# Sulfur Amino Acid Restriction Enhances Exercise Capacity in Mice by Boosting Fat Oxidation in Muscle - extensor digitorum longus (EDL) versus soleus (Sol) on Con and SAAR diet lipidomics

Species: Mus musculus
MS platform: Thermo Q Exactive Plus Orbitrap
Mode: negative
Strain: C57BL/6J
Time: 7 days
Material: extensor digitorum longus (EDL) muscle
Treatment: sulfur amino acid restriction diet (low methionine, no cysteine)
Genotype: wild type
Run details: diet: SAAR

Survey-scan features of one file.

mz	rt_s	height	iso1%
699.523	983	1.1e5	-
849.753	983	8.4e4	-
678.605	984	7.0e5	40
299.202	984	2.2e5	-
822.604	984	1.2e5	-
872.617	984	1.2e5	-
521.437	984	1.2e5	-
723.593	984	8.7e4	-
955.711	985	7.7e5	54
876.681	985	4.6e5	69
747.723	985	3.3e5	58
533.530	985	2.1e5	39
931.663	985	1.8e5	53
799.666	985	1.6e5	68
703.697	985	1.3e5	47
848.617	985	1.0e5	50
731.580	985	9.2e4	-
773.738	985	8.7e4	-
630.561	987	3.6e5	38
594.584	987	1.4e5	-
650.573	987	1.0e5	-
754.658	987	9.4e4	-
657.581	988	3.2e5	48
787.755	988	2.5e5	53
944.659	988	2.0e5	60
920.614	988	1.1e5	-
899.723	988	1.1e5	-
707.596	990	5.8e5	39
680.578	990	3.0e5	-
773.589	990	2.8e5	61
681.582	990	2.8e5	-
625.438	990	1.8e5	-
687.667	990	1.7e5	51
659.481	990	1.4e5	-
698.633	990	1.4e5	-
671.620	990	9.2e4	-
850.752	990	8.0e4	-
682.576	991	1.9e5	-
644.598	991	1.8e5	38
725.646	991	1.0e5	-
753.652	991	9.3e4	-
853.675	991	8.9e4	-
922.613	991	8.4e4	-
756.593	992	4.1e5	-
557.437	992	1.7e5	43
866.339	992	1.1e5	-
979.744	992	9.7e4	78
655.509	994	2.0e5	63
703.508	994	2.0e5	-
501.432	994	1.9e5	43
641.538	994	1.4e5	-
771.560	994	1.3e5	-
723.563	994	1.2e5	-
730.530	994	1.2e5	-
666.605	995	7.2e5	41
789.626	995	1.2e5	-
591.581	995	1.2e5	-
719.616	995	8.1e4	-
571.453	997	6.0e5	41
654.580	997	6.0e5	45
627.561	997	4.6e5	44
709.541	997	2.6e5	51
807.609	997	1.2e5	-
962.596	997	1.2e5	61
637.591	997	1.1e5	-
705.508	997	1.0e5	-
761.738	997	9.5e4	-
699.479	997	8.3e4	-
679.510	998	3.8e5	52
780.709	998	1.7e5	49
747.561	998	1.6e5	-
547.546	998	1.2e5	-
669.580	998	9.4e4	-
753.693	998	9.3e4	-
817.801	998	8.0e4	-
902.686	999	3.7e5	59
685.542	999	3.6e5	58
810.681	999	2.6e5	50
754.572	999	1.6e5	-
563.540	999	1.2e5	-
706.529	999	1.1e5	-
873.677	1001	3.9e5	66
952.708	1001	3.7e5	58
981.873	1001	1.5e5	71
928.663	1001	1.0e5	-
889.719	1002	3.1e5	29
695.596	1002	1.1e5	-
729.568	1004	6.4e5	44
864.670	1004	2.7e5	80
667.553	1004	1.4e5	-
710.316	1004	9.6e4	-
611.563	1004	9.3e4	-
718.316	1004	8.3e4	-
565.521	1005	5.0e5	37
735.697	1005	2.7e5	61
887.725	1005	2.5e5	-
599.482	1005	1.2e5	-
768.672	1005	1.2e5	-
600.485	1005	8.1e4	-
935.719	1005	8.0e4	-
